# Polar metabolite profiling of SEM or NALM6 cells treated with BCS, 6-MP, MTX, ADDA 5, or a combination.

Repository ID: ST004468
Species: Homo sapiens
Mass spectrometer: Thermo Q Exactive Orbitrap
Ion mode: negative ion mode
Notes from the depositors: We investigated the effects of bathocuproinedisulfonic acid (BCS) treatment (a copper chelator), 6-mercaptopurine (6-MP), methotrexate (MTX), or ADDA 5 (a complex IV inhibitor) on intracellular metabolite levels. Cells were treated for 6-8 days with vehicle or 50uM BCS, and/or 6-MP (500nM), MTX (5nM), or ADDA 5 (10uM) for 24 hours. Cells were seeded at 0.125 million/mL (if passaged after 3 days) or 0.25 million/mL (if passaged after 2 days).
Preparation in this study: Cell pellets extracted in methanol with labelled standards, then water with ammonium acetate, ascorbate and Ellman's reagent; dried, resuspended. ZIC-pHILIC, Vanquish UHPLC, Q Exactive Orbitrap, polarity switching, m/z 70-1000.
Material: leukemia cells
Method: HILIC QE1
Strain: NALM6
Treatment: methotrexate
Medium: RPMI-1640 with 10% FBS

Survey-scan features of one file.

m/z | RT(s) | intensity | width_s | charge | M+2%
288.950 | 684 | 7.2e5 | 9 | - | -
231.015 | 684 | 6.7e5 | 10 | - | -
170.994 | 684 | 5.9e5 | 11 | - | -
141.019 | 684 | 5.6e5 | 19 | - | -
406.044 | 684 | 4.8e5 | 14 | - | -
121.041 | 684 | 4.4e5 | 36 | - | -
270.992 | 686 | 1.3e6 | 13 | 1 | -
172.958 | 686 | 7.1e5 | 23 | - | -
124.017 | 687 | 3.2e6 | 18 | 1 | -
125.025 | 687 | 2.9e6 | 18 | 1 | -
261.073 | 687 | 6.3e5 | 10 | - | -
174.041 | 687 | 5.2e5 | 18 | - | -
123.009 | 689 | 5.5e6 | 19 | 1 | 5
594.927 | 689 | 4.5e5 | 8 | - | -
251.962 | 692 | 2.7e6 | 15 | - | -
362.085 | 692 | 2.1e6 | 11 | 1 | -
483.966 | 692 | 1.3e6 | 5 | 1 | -
145.014 | 694 | 4.4e6 | 26 | - | -
207.015 | 694 | 3.0e6 | 5 | - | -
133.014 | 694 | 2.5e6 | 6 | - | -
116.983 | 694 | 1.7e6 | 6 | - | -
99.009 | 694 | 1.4e6 | 5 | - | -
87.009 | 694 | 1.2e6 | 5 | - | -
89.025 | 694 | 1.2e6 | 5 | - | -
96.970 | 694 | 1.2e6 | 5 | - | -
75.009 | 694 | 1.1e6 | 5 | - | -
118.999 | 694 | 7.6e5 | 5 | - | -
188.020 | 694 | 5.0e5 | 5 | - | -
111.020 | 694 | 4.5e5 | 15 | - | -
504.931 | 696 | 4.0e6 | 9 | 1 | 17
127.004 | 696 | 2.6e6 | 26 | - | -
402.996 | 696 | 2.3e6 | 15 | 1 | 3
392.904 | 696 | 6.8e5 | 9 | - | -
244.047 | 696 | 6.6e5 | 13 | 1 | -
252.463 | 696 | 5.7e5 | 15 | - | -
442.018 | 696 | 5.1e5 | 10 | - | -
415.956 | 697 | 8.1e5 | 10 | 1 | -
319.031 | 697 | 7.0e5 | 9 | 1 | -
582.981 | 697 | 5.4e5 | 10 | 1 | 15
310.989 | 699 | 6.0e5 | 10 | - | -
